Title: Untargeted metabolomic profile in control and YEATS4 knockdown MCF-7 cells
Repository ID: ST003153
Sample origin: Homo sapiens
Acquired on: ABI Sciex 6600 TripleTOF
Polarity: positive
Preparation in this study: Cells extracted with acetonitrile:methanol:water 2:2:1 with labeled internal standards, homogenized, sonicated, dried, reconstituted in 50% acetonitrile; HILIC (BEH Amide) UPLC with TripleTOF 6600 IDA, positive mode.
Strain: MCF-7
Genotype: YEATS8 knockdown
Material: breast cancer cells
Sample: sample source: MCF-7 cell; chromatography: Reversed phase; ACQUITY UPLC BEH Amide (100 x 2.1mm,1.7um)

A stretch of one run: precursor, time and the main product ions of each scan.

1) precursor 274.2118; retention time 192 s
peak_mz | norm. int.
:-: | :-:
85.030 | 999
60.081 | 75
98.977 | 45
144.106 | 45
63.984 | 30
67.058 | 30
88.075 | 30
95.087 | 30
106.095 | 30

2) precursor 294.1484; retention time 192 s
peak_mz | norm. int.
:-: | :-:
136.063 | 999
132.108 | 666
154.029 | 666
164.115 | 666
61.015 | 333
69.072 | 333
82.010 | 333
84.084 | 333
85.032 | 333
86.101 | 333
91.026 | 333
98.981 | 333
112.893 | 333
114.064 | 333
146.002 | 333
161.096 | 333
231.188 | 333
274.291 | 333
184.000 | 285
189.930 | 285
192.214 | 285
192.950 | 285

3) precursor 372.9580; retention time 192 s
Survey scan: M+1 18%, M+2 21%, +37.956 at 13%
peak_mz | norm. int.
:-: | :-:
123.057 | 999
214.963 | 999
256.975 | 999
312.935 | 999
136.063 | 666
100.887 | 333
129.056 | 333
137.070 | 333
148.012 | 333
154.934 | 333
188.036 | 333
235.117 | 333
267.112 | 333
270.922 | 333
289.062 | 333
366.949 | 333
231.008 | 285
231.260 | 285
232.973 | 285
233.158 | 285
240.106 | 285
242.068 | 285

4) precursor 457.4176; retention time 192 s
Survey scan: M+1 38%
peak_mz | norm. int.
:-: | :-:
457.416 | 999
256.971 | 581
214.963 | 290
312.933 | 290
398.331 | 290
60.063 | 145
111.984 | 145
158.093 | 145
217.051 | 145
228.146 | 145
257.967 | 145
258.952 | 145
261.246 | 145
295.840 | 145
307.224 | 145
359.402 | 145
372.961 | 145
380.327 | 145
314.945 | 124
316.253 | 124
320.357 | 124
320.765 | 124

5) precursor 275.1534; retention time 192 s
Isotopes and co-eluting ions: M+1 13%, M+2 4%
peak_mz | norm. int.
:-: | :-:
212.119 | 999
132.018 | 851
97.013 | 741
154.129 | 724
86.008 | 645
93.071 | 586
135.084 | 525
109.103 | 346
169.073 | 335
230.129 | 285
137.099 | 252
105.003 | 243
151.061 | 238
258.124 | 226
69.071 | 207
67.056 | 197
141.077 | 170
86.990 | 152
229.148 | 149
76.023 | 145
107.088 | 131
58.997 | 127

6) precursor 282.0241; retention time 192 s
peak_mz | norm. int.
:-: | :-:
98.978 | 999
212.119 | 250
240.993 | 250
97.011 | 150
107.089 | 150
132.012 | 150
136.068 | 150
154.125 | 150
230.123 | 150
86.007 | 100
86.991 | 100
109.106 | 100
137.073 | 100
156.142 | 100
195.088 | 100
199.976 | 100
54.986 | 50
58.063 | 50
58.994 | 50
69.072 | 50
73.013 | 50
79.057 | 50

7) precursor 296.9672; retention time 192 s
peak_mz | norm. int.
:-: | :-:
219.150 | 999
214.963 | 909
154.936 | 430
196.945 | 323
59.051 | 108
98.980 | 108
140.072 | 108
142.057 | 108
172.952 | 108
193.139 | 108
196.143 | 108
197.148 | 108
207.148 | 108
208.242 | 108
210.071 | 108
230.945 | 108
238.111 | 108
238.982 | 108
241.000 | 108
249.877 | 108
253.142 | 108
256.710 | 108

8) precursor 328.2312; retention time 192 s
peak_mz | norm. int.
:-: | :-:
214.959 | 999
72.083 | 666
98.985 | 666
116.073 | 666
154.936 | 666
180.071 | 666
256.967 | 666
292.204 | 666
57.074 | 333
70.065 | 333
75.032 | 333
86.097 | 333
140.001 | 333
163.082 | 333
164.806 | 333
181.121 | 333
185.172 | 333
191.078 | 333
201.960 | 333
215.112 | 333
219.141 | 333
224.957 | 333

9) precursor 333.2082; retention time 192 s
peak_mz | norm. int.
:-: | :-:
59.061 | 999
42.032 | 181
154.125 | 181
227.015 | 181
230.132 | 181
84.046 | 90
98.987 | 90
101.019 | 90
110.078 | 90
114.984 | 90
127.915 | 90
161.131 | 90
195.084 | 90
204.035 | 90
207.996 | 90
212.129 | 90
214.959 | 90
245.110 | 90
275.156 | 90
283.144 | 90
298.682 | 90
311.738 | 90

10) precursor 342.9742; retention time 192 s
peak_mz | norm. int.
:-: | :-:
260.967 | 999
241.996 | 423
98.977 | 169
172.950 | 169
216.967 | 169
218.958 | 169
59.066 | 85
102.968 | 85
104.975 | 85
193.001 | 85
194.793 | 85
201.900 | 85
219.910 | 85
231.015 | 85
240.932 | 85
243.952 | 85
272.974 | 85
278.969 | 85
282.985 | 85
230.153 | 72
235.025 | 72
235.766 | 72

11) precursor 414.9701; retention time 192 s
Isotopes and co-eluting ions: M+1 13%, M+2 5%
peak_mz | norm. int.
:-: | :-:
256.976 | 999
274.986 | 174
312.933 | 116
86.092 | 58
167.201 | 58
185.132 | 58
196.957 | 58
214.963 | 58
219.060 | 58
235.128 | 58
241.987 | 58
246.834 | 58
260.954 | 58
278.720 | 58
279.091 | 58
281.017 | 58
323.217 | 58
354.848 | 58
356.955 | 58
404.057 | 58
267.128 | 50
271.918 | 50

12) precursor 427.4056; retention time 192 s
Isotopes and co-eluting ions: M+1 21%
peak_mz | norm. int.
:-: | :-:
72.085 | 999
144.108 | 999
367.370 | 666
410.382 | 666
427.409 | 666
161.128 | 333
185.123 | 333
246.969 | 333
256.976 | 333
268.842 | 333
287.214 | 333
309.040 | 333
310.214 | 333
338.363 | 333
343.003 | 333
356.655 | 333
366.159 | 333
367.073 | 333
368.302 | 333
262.987 | 285
265.079 | 285
266.016 | 285

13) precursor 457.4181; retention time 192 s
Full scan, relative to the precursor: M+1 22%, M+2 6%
peak_mz | norm. int.
:-: | :-:
257.977 | 999
70.067 | 666
256.973 | 666
398.335 | 666
60.077 | 333
112.062 | 333
116.075 | 333
127.139 | 333
153.063 | 333
210.793 | 333
214.963 | 333
274.974 | 333
312.938 | 333
318.798 | 333
330.941 | 333
358.412 | 333
380.323 | 333
403.493 | 333
403.882 | 333
410.365 | 333
433.456 | 333
314.379 | 286

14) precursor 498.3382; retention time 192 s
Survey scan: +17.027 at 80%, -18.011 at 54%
peak_mz | norm. int.
:-: | :-:
155.015 | 999
44.050 | 666
338.973 | 666
339.297 | 666
372.961 | 666
457.414 | 666
457.769 | 666
136.838 | 333
223.972 | 333
357.309 | 333
365.704 | 333
367.127 | 333
395.099 | 333
398.326 | 333
412.917 | 333
415.946 | 333
419.263 | 333
480.324 | 333
492.124 | 333
326.682 | 285
327.404 | 285
328.870 | 285

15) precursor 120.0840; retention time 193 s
peak_mz | norm. int.
:-: | :-:
58.067 | 999
65.040 | 666
102.094 | 666
56.051 | 333
66.020 | 333
75.970 | 333
97.062 | 333
40.952 | 285
42.036 | 285
42.944 | 285
43.991 | 285
48.012 | 285
49.961 | 285
51.894 | 285
52.019 | 285
54.988 | 285
59.031 | 285
61.885 | 285
70.958 | 285
73.039 | 285
74.066 | 285
77.021 | 285

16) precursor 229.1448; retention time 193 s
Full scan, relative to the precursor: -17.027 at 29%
peak_mz | norm. int.
:-: | :-:
112.053 | 999
113.056 | 691
95.028 | 84
146.925 | 84
86.003 | 56
96.031 | 56
98.978 | 56
212.121 | 56
68.013 | 28
69.048 | 28
70.066 | 28
73.026 | 28
80.046 | 28
81.073 | 28
82.033 | 28
82.982 | 28
84.086 | 28
94.044 | 28
104.913 | 28
105.053 | 28
115.952 | 28
118.039 | 28

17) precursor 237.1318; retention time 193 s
peak_mz | norm. int.
:-: | :-:
120.084 | 999
125.076 | 711
103.059 | 176
107.062 | 117
108.047 | 117
80.048 | 59
83.909 | 59
97.000 | 59
98.977 | 59
105.037 | 59
137.988 | 59
154.089 | 59
220.152 | 59
150.157 | 50
151.137 | 50
153.085 | 50
153.954 | 50
155.882 | 50
156.021 | 50
158.065 | 50
160.026 | 50
162.018 | 50

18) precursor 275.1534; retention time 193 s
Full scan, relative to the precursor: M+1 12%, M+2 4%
peak_mz | norm. int.
:-: | :-:
212.119 | 999
86.007 | 735
132.015 | 701
154.127 | 669
97.013 | 525
93.071 | 484
135.083 | 373
151.059 | 276
67.056 | 256
230.132 | 251
109.104 | 151
76.023 | 143
169.069 | 139
86.993 | 133
195.086 | 131
107.088 | 130
56.048 | 102
137.099 | 102
177.078 | 102
258.121 | 97
229.146 | 97
125.043 | 95

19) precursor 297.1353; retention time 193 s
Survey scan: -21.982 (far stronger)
peak_mz | norm. int.
:-: | :-:
219.152 | 999
196.949 | 779
214.961 | 721
86.006 | 433
154.132 | 433
195.089 | 433
212.115 | 433
230.123 | 433
258.128 | 433
74.007 | 288
86.987 | 288
97.015 | 288
122.029 | 288
132.018 | 288
135.080 | 288
140.076 | 288
151.068 | 288
43.012 | 144
46.066 | 144
56.050 | 144
80.955 | 144
83.093 | 144

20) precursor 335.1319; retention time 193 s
peak_mz | norm. int.
:-: | :-:
335.134 | 999
60.055 | 261
256.976 | 261
67.943 | 131
78.105 | 131
89.980 | 131
91.032 | 131
148.093 | 131
159.898 | 131
163.988 | 131
167.794 | 131
185.058 | 131
193.849 | 131
196.939 | 131
214.967 | 131
219.152 | 131
261.092 | 131
275.070 | 131
300.081 | 131
324.798 | 131
216.154 | 112
217.116 | 112

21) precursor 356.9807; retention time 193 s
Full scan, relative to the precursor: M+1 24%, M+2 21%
peak_mz | norm. int.
:-: | :-:
65.959 | 999
214.957 | 999
251.134 | 999
256.976 | 999
274.944 | 999
84.084 | 500
88.970 | 500
98.976 | 500
112.056 | 500
113.863 | 500
144.130 | 500
168.952 | 500
170.861 | 500
230.840 | 500
239.801 | 500
255.217 | 500
257.968 | 500
269.142 | 500
296.958 | 500
297.118 | 500
319.096 | 500
335.142 | 500

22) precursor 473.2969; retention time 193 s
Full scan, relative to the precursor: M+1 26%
peak_mz | norm. int.
:-: | :-:
256.976 | 999
87.101 | 666
183.166 | 666
211.160 | 666
263.160 | 666
70.073 | 333
83.977 | 333
108.091 | 333
162.987 | 333
174.154 | 333
235.872 | 333
254.934 | 333
259.055 | 333
277.843 | 333
313.281 | 333
314.227 | 333
340.341 | 333
342.210 | 333
385.059 | 333
392.848 | 333
398.004 | 333
411.074 | 333

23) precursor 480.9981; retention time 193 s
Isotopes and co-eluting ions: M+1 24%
peak_mz | norm. int.
:-: | :-:
256.976 | 999
338.991 | 999
272.909 | 500
148.066 | 250
183.157 | 250
184.074 | 250
205.060 | 250
265.116 | 250
274.974 | 250
297.292 | 250
300.151 | 250
336.948 | 250
340.286 | 250
413.154 | 250
317.199 | 214
319.908 | 214
320.753 | 214
322.694 | 214
324.345 | 214
325.142 | 214
328.030 | 214
332.925 | 214

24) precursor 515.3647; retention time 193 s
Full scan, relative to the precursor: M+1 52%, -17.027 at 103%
peak_mz | norm. int.
:-: | :-:
84.048 | 999
143.025 | 999
268.234 | 999
71.089 | 500
75.882 | 500
89.004 | 500
101.078 | 500
136.066 | 500
148.822 | 500
177.919 | 500
213.078 | 500
256.969 | 500
262.942 | 500
265.109 | 500
285.222 | 500
317.146 | 500
405.901 | 500
414.964 | 500
455.663 | 500
461.801 | 500
463.176 | 500
480.354 | 500

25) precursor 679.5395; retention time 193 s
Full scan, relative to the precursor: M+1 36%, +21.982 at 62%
peak_mz | norm. int.
:-: | :-:
679.535 | 999
184.084 | 70
661.532 | 70
114.067 | 35
130.839 | 35
168.974 | 35
266.025 | 35
287.204 | 35
293.291 | 35
315.984 | 35
384.938 | 35
434.815 | 35
449.349 | 35
480.126 | 35
480.555 | 35
497.357 | 35
511.252 | 35
517.062 | 35
523.907 | 35
543.939 | 35
613.255 | 35
619.850 | 35

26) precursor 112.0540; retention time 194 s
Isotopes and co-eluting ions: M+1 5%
peak_mz | norm. int.
:-: | :-:
95.027 | 999
94.043 | 216
112.054 | 216
67.031 | 173
68.018 | 173
69.048 | 173
42.037 | 130
82.052 | 130
40.020 | 86
52.021 | 86
83.055 | 86
43.029 | 43
71.031 | 43
84.070 | 43
43.916 | 37
44.946 | 37
50.036 | 37
50.954 | 37
55.042 | 37
59.966 | 37
62.949 | 37
63.893 | 37

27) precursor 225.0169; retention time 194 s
peak_mz | norm. int.
:-: | :-:
101.011 | 999
82.998 | 910
101.955 | 546
124.024 | 517
111.008 | 433
207.136 | 260
69.044 | 173
95.026 | 173
96.089 | 173
70.067 | 87
80.036 | 87
84.083 | 87
105.039 | 87
108.983 | 87
112.050 | 87
120.027 | 87
123.085 | 87
142.037 | 87
143.055 | 87
148.042 | 87
214.762 | 87
142.923 | 74

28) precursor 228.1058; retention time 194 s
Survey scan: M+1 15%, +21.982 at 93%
peak_mz | norm. int.
:-: | :-:
112.054 | 999
95.027 | 67

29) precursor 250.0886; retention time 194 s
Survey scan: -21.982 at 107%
peak_mz | norm. int.
:-: | :-:
112.056 | 999
134.033 | 403
97.877 | 161
98.977 | 161
101.060 | 161
58.935 | 81
59.051 | 81
78.924 | 81
94.042 | 81
95.030 | 81
114.066 | 81
117.055 | 81
125.963 | 81
136.063 | 81
140.994 | 81
144.125 | 81
162.069 | 81
180.925 | 81
190.878 | 81
193.139 | 81
196.177 | 81
204.121 | 81

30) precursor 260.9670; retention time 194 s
peak_mz | norm. int.
:-: | :-:
98.974 | 999
102.968 | 599
99.981 | 400
158.032 | 400
40.940 | 200
82.934 | 200
84.007 | 200
96.971 | 200
101.068 | 200
101.952 | 200
113.031 | 200
119.936 | 200
120.085 | 200
128.065 | 200
129.155 | 200
141.045 | 200
153.019 | 200
154.943 | 200
162.027 | 200
166.176 | 200
183.065 | 200
184.099 | 200

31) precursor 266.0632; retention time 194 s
peak_mz | norm. int.
:-: | :-:
136.068 | 999
137.068 | 382
150.063 | 189
100.041 | 85
103.042 | 85
178.086 | 63
179.077 | 63
59.051 | 42
82.029 | 42
119.043 | 42
148.064 | 42
176.064 | 42
218.101 | 42
225.018 | 42
231.088 | 42
45.033 | 21
57.039 | 21
71.014 | 21
72.046 | 21
73.032 | 21
83.033 | 21
84.041 | 21

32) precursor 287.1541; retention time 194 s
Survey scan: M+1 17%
peak_mz | norm. int.
:-: | :-:
60.056 | 999
112.051 | 381
59.063 | 254
113.053 | 254
136.068 | 254
75.998 | 127
83.034 | 127
86.094 | 127
100.040 | 127
115.921 | 127
117.028 | 127
128.955 | 127
137.019 | 127
138.160 | 127
140.036 | 127
142.072 | 127
148.126 | 127
156.184 | 127
164.101 | 127
165.997 | 127
170.114 | 127
177.977 | 127

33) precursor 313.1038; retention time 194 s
peak_mz | norm. int.
:-: | :-:
136.081 | 999
91.059 | 666
223.125 | 666
235.128 | 666
56.957 | 333
60.020 | 333
63.044 | 333
112.048 | 333
147.040 | 333
171.998 | 333
181.953 | 333
241.292 | 333
254.300 | 333
270.285 | 333
272.136 | 333
301.090 | 333
209.074 | 285
210.126 | 285
210.259 | 285
211.125 | 285
211.921 | 285
212.135 | 285

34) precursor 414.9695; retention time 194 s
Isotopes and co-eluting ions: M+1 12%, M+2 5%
peak_mz | norm. int.
:-: | :-:
256.973 | 999
98.978 | 142
130.950 | 142
353.383 | 142
49.015 | 71
53.038 | 71
65.987 | 71
94.005 | 71
100.913 | 71
127.106 | 71
132.861 | 71
143.032 | 71
214.963 | 71
222.236 | 71
231.173 | 71
247.749 | 71
259.935 | 71
266.796 | 71
274.988 | 71
280.318 | 71
284.716 | 71
312.933 | 71

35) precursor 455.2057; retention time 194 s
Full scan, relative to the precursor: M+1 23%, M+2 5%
peak_mz | norm. int.
:-: | :-:
112.053 | 999
117.057 | 26
228.111 | 26
256.980 | 26
260.709 | 26
289.046 | 26
372.943 | 26

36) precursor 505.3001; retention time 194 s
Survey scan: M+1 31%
peak_mz | norm. int.
:-: | :-:
112.059 | 999
59.063 | 799
58.889 | 200
60.046 | 200
89.900 | 200
112.913 | 200
122.922 | 200
137.134 | 200
188.006 | 200
223.988 | 200
252.025 | 200
259.913 | 200
269.837 | 200
320.970 | 200
326.126 | 200
328.402 | 200
329.253 | 200
333.895 | 200
345.152 | 200
356.324 | 200
385.934 | 200
396.019 | 200

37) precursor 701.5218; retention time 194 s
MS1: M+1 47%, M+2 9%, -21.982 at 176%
peak_mz | norm. int.
:-: | :-:
45.967 | 999
71.968 | 999
98.977 | 999
134.921 | 999
159.853 | 999
200.856 | 999
219.856 | 999
242.059 | 999
265.768 | 999
285.975 | 999
291.959 | 999
297.889 | 999
306.815 | 999
361.233 | 999
371.440 | 999
384.831 | 999
395.938 | 999
397.421 | 999
407.202 | 999
415.932 | 999
473.881 | 999
502.337 | 999

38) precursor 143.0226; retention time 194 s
peak_mz | norm. int.
:-: | :-:
40.956 | 999
42.032 | 999
55.961 | 999
56.894 | 999
60.950 | 999
96.071 | 999
101.980 | 999
42.959 | 856
45.034 | 856
47.057 | 856
48.943 | 856
50.968 | 856
55.057 | 856
57.073 | 856
57.987 | 856
59.084 | 856
68.036 | 856
68.975 | 856
70.097 | 856
71.026 | 856
74.018 | 856
76.943 | 856

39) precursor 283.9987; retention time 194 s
peak_mz | norm. int.
:-: | :-:
136.065 | 999
98.977 | 73
124.012 | 73
137.070 | 73
148.069 | 29
201.992 | 29
242.994 | 29
248.081 | 29
266.101 | 29
267.101 | 29

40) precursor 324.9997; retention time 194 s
peak_mz | norm. int.
:-: | :-:
198.980 | 999
242.994 | 824
136.065 | 549
98.978 | 220
81.872 | 110
95.919 | 110
99.982 | 110
111.103 | 110
124.849 | 110
165.114 | 110
179.930 | 110
184.008 | 110
196.973 | 110
204.953 | 110
209.125 | 110
214.906 | 110
216.990 | 110
219.006 | 110
228.151 | 110
228.984 | 110
253.997 | 110
256.091 | 110

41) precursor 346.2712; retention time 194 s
peak_mz | norm. int.
:-: | :-:
256.976 | 999
98.985 | 467
85.027 | 280
80.975 | 187
156.975 | 187
199.984 | 187
200.979 | 187
57.034 | 93
58.039 | 93
60.083 | 93
86.097 | 93
89.999 | 93
91.003 | 93
93.073 | 93
121.107 | 93
135.142 | 93
154.957 | 93
155.973 | 93
176.984 | 93
182.086 | 93
219.956 | 93
228.788 | 93

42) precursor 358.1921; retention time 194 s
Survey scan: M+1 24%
peak_mz | norm. int.
:-: | :-:
256.973 | 999
98.980 | 112
214.968 | 67
274.986 | 67
85.030 | 45
107.949 | 45
258.969 | 45
341.114 | 45
46.062 | 22
50.999 | 22
53.932 | 22
54.989 | 22
86.101 | 22
94.913 | 22
104.925 | 22
131.093 | 22
146.095 | 22
196.949 | 22
198.964 | 22
203.818 | 22
224.925 | 22
228.034 | 22

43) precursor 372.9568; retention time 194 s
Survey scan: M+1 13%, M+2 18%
peak_mz | norm. int.
:-: | :-:
256.976 | 999
214.961 | 669
235.113 | 501
58.936 | 334
312.936 | 334
43.946 | 167
81.900 | 167
90.052 | 167
91.881 | 167
123.057 | 167
136.065 | 167
154.932 | 167
165.028 | 167
172.019 | 167
172.943 | 167
196.951 | 167
215.075 | 167
223.110 | 167
246.814 | 167
249.990 | 167
263.208 | 167
267.117 | 167

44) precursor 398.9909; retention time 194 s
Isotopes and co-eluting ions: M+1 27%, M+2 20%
peak_mz | norm. int.
:-: | :-:
256.971 | 999
340.930 | 565
71.090 | 113
82.950 | 113
153.921 | 113
184.036 | 113
211.871 | 113
214.961 | 113
254.945 | 113
272.958 | 113
274.963 | 113
277.148 | 113
288.936 | 113
294.713 | 113
296.155 | 113
296.951 | 113
312.933 | 113
333.677 | 113
361.660 | 113
376.018 | 113
250.097 | 97
254.053 | 97

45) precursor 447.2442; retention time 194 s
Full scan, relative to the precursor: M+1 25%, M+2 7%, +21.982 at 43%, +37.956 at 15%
peak_mz | norm. int.
:-: | :-:
86.098 | 999
287.150 | 212
185.136 | 135
161.099 | 88
146.066 | 71
157.143 | 71
85.101 | 53
114.093 | 53
44.048 | 35
57.070 | 35
69.072 | 35
71.086 | 35
104.054 | 35
149.033 | 35
174.067 | 35
199.004 | 35
274.192 | 35
283.702 | 35

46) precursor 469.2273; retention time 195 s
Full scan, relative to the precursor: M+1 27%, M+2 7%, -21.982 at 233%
peak_mz | norm. int.
:-: | :-:
469.227 | 999
398.186 | 273
86.100 | 113
256.971 | 75
259.159 | 75
281.138 | 75
352.176 | 75
451.225 | 75
58.068 | 38
89.044 | 38
91.074 | 38
136.065 | 38
142.855 | 38
185.138 | 38
214.062 | 38
240.165 | 38
274.194 | 38
285.224 | 38
287.164 | 38
290.848 | 38
308.146 | 38
316.986 | 38

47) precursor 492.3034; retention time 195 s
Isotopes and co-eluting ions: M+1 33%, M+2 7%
peak_mz | norm. int.
:-: | :-:
86.100 | 999
287.150 | 345
185.132 | 207
358.194 | 207
469.239 | 207
398.181 | 138
46.023 | 69
61.048 | 69
157.139 | 69
161.098 | 69
165.861 | 69
169.847 | 69
200.987 | 69
216.024 | 69
225.869 | 69
238.057 | 69
256.960 | 69
259.150 | 69
272.893 | 69
274.197 | 69
327.137 | 69
353.285 | 69

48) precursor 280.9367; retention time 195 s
peak_mz | norm. int.
:-: | :-:
136.066 | 999
150.028 | 311
151.035 | 311
149.028 | 249
198.988 | 249
98.978 | 187
136.884 | 125
152.093 | 125
162.084 | 125
189.781 | 125
194.933 | 125
214.117 | 125
216.992 | 125
263.190 | 125
48.067 | 62
49.056 | 62
54.983 | 62
57.072 | 62
111.020 | 62
118.881 | 62
121.995 | 62
128.160 | 62

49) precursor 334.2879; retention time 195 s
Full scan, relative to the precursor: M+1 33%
peak_mz | norm. int.
:-: | :-:
91.058 | 999
232.924 | 999
334.288 | 999
59.061 | 666
60.060 | 666
98.981 | 666
210.887 | 666
242.217 | 666
281.185 | 666
102.084 | 333
108.056 | 333
109.927 | 333
121.118 | 333
126.876 | 333
127.969 | 333
139.179 | 333
141.005 | 333
147.092 | 333
148.062 | 333
149.032 | 333
153.939 | 333
158.975 | 333

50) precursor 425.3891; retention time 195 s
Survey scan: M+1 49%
peak_mz | norm. int.
:-: | :-:
72.084 | 999
408.357 | 999
425.383 | 999
173.019 | 666
232.935 | 666
373.314 | 666
130.067 | 333
133.939 | 333
136.068 | 333
138.962 | 333
140.882 | 333
141.863 | 333
144.177 | 333
147.016 | 333
159.152 | 333
176.230 | 333
181.930 | 333
187.071 | 333
189.201 | 333
197.883 | 333
198.178 | 333
200.951 | 333

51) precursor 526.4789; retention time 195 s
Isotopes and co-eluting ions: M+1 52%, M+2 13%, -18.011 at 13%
peak_mz | norm. int.
:-: | :-:
104.109 | 999
258.255 | 999
316.934 | 999
322.704 | 999
342.923 | 999
467.560 | 999
164.054 | 500
166.194 | 500
169.806 | 500
171.105 | 500
172.053 | 500
173.113 | 500
175.885 | 500
181.010 | 500
183.159 | 500
184.080 | 500
217.893 | 500
224.066 | 500
229.759 | 500
230.078 | 500
234.282 | 500
239.158 | 500

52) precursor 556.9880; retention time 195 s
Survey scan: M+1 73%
peak_mz | norm. int.
:-: | :-:
414.970 | 999
338.984 | 777
256.978 | 466
274.699 | 311
395.068 | 311
428.912 | 311
430.264 | 311
440.890 | 311
496.981 | 311
511.157 | 311
526.490 | 311
528.117 | 311
194.082 | 155
201.130 | 155
205.219 | 155
207.104 | 155
225.237 | 155
227.801 | 155
227.975 | 155
232.018 | 155
338.030 | 155
340.821 | 155

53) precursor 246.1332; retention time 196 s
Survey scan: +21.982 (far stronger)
peak_mz | norm. int.
:-: | :-:
228.141 | 999
77.063 | 500
79.058 | 500
98.081 | 500
102.973 | 500
107.055 | 500
122.873 | 500
136.066 | 500
138.074 | 500
142.117 | 500
151.022 | 500
162.086 | 500
166.093 | 500
172.851 | 500
178.065 | 500
195.054 | 500
200.119 | 500
208.005 | 500
219.079 | 500
230.782 | 500
175.079 | 428
178.217 | 428

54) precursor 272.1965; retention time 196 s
peak_mz | norm. int.
:-: | :-:
136.066 | 999
85.030 | 749
98.977 | 749
75.031 | 500
178.992 | 500
67.053 | 250
69.068 | 250
83.084 | 250
111.085 | 250
112.896 | 250
118.040 | 250
123.029 | 250
125.062 | 250
127.107 | 250
139.086 | 250
151.020 | 250
154.931 | 250
166.002 | 250
166.883 | 250
172.956 | 250
181.993 | 250
198.126 | 250

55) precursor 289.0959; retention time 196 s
peak_mz | norm. int.
:-: | :-:
136.078 | 999
98.974 | 666
119.054 | 666
228.905 | 666
59.061 | 333
84.921 | 333
106.061 | 333
116.077 | 333
143.160 | 333
146.932 | 333
154.110 | 333
171.919 | 333
172.960 | 333
202.956 | 333
210.899 | 333
212.154 | 333
234.153 | 333
236.095 | 333
246.754 | 333
260.312 | 333
270.913 | 333
272.034 | 333

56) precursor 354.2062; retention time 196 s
peak_mz | norm. int.
:-: | :-:
59.062 | 999
152.077 | 999
42.035 | 666
62.929 | 666
150.061 | 666
193.089 | 666
285.913 | 666
54.930 | 333
58.068 | 333
75.932 | 333
85.023 | 333
98.906 | 333
136.084 | 333
145.085 | 333
163.060 | 333
182.072 | 333
183.035 | 333
190.093 | 333
197.836 | 333
205.904 | 333
221.237 | 333
225.100 | 333

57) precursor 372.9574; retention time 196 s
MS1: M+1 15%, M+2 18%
peak_mz | norm. int.
:-: | :-:
214.963 | 999
312.926 | 749
123.057 | 500
196.953 | 500
235.130 | 500
256.985 | 500
270.911 | 500
295.925 | 500
296.956 | 500
98.978 | 250
136.073 | 250
170.177 | 250
222.093 | 250
223.953 | 250
225.077 | 250
235.749 | 250
254.948 | 250
257.118 | 250
260.085 | 250
289.986 | 250
290.913 | 250
303.163 | 250

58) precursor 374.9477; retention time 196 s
peak_mz | norm. int.
:-: | :-:
256.973 | 999
59.063 | 555
98.977 | 370
204.041 | 370
292.942 | 370
314.846 | 370
94.863 | 185
98.123 | 185
144.998 | 185
174.032 | 185
174.991 | 185
214.959 | 185
233.289 | 185
262.249 | 185
271.325 | 185
299.229 | 185
300.992 | 185
315.040 | 185
331.135 | 185
332.759 | 185
350.064 | 185
260.999 | 158

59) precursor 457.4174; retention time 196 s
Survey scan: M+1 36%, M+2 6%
peak_mz | norm. int.
:-: | :-:
457.414 | 999
256.980 | 533
398.343 | 356
60.997 | 178
110.058 | 178
116.072 | 178
133.841 | 178
137.016 | 178
237.251 | 178
240.996 | 178
242.933 | 178
257.977 | 178
259.741 | 178
274.271 | 178
284.958 | 178
298.049 | 178
312.926 | 178
328.815 | 178
330.943 | 178
337.064 | 178
337.232 | 178
345.724 | 178

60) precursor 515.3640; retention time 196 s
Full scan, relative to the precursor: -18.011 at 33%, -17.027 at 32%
peak_mz | norm. int.
:-: | :-:
143.018 | 999
457.417 | 999
57.937 | 666
84.044 | 666
136.061 | 666
240.241 | 666
256.978 | 666
444.160 | 666
101.073 | 333
103.002 | 333
164.947 | 333
173.824 | 333
184.811 | 333
186.967 | 333
211.209 | 333
213.094 | 333
226.194 | 333
248.127 | 333
265.120 | 333
268.225 | 333
270.125 | 333
293.989 | 333

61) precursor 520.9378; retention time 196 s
peak_mz | norm. int.
:-: | :-:
394.934 | 999
136.068 | 666
296.963 | 666
312.931 | 666
333.862 | 666
414.189 | 666
149.889 | 333
150.058 | 333
163.103 | 333
182.784 | 333
194.825 | 333
196.102 | 333
209.096 | 333
223.064 | 333
240.263 | 333
244.205 | 333
254.871 | 333
302.828 | 333
314.861 | 333
318.030 | 333
329.100 | 333
336.950 | 333

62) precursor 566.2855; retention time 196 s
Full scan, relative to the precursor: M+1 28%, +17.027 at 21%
peak_mz | norm. int.
:-: | :-:
120.085 | 999
462.961 | 999
490.922 | 999
557.457 | 999
125.138 | 500
125.905 | 500
126.875 | 500
133.892 | 500
159.988 | 500
182.015 | 500
192.057 | 500
193.067 | 500
198.944 | 500
200.241 | 500
207.952 | 500
214.774 | 500
225.907 | 500
236.246 | 500
238.912 | 500
279.206 | 500
280.273 | 500
293.067 | 500

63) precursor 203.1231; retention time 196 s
peak_mz | norm. int.
:-: | :-:
83.001 | 999
102.969 | 999
125.021 | 999
171.078 | 999
101.009 | 500
101.952 | 500
103.918 | 500
105.923 | 500
143.044 | 500
154.076 | 500
157.077 | 500
158.062 | 500
159.102 | 500
199.785 | 500
134.121 | 428
134.822 | 428
137.078 | 428
144.970 | 428
145.090 | 428
145.993 | 428
147.029 | 428
148.081 | 428
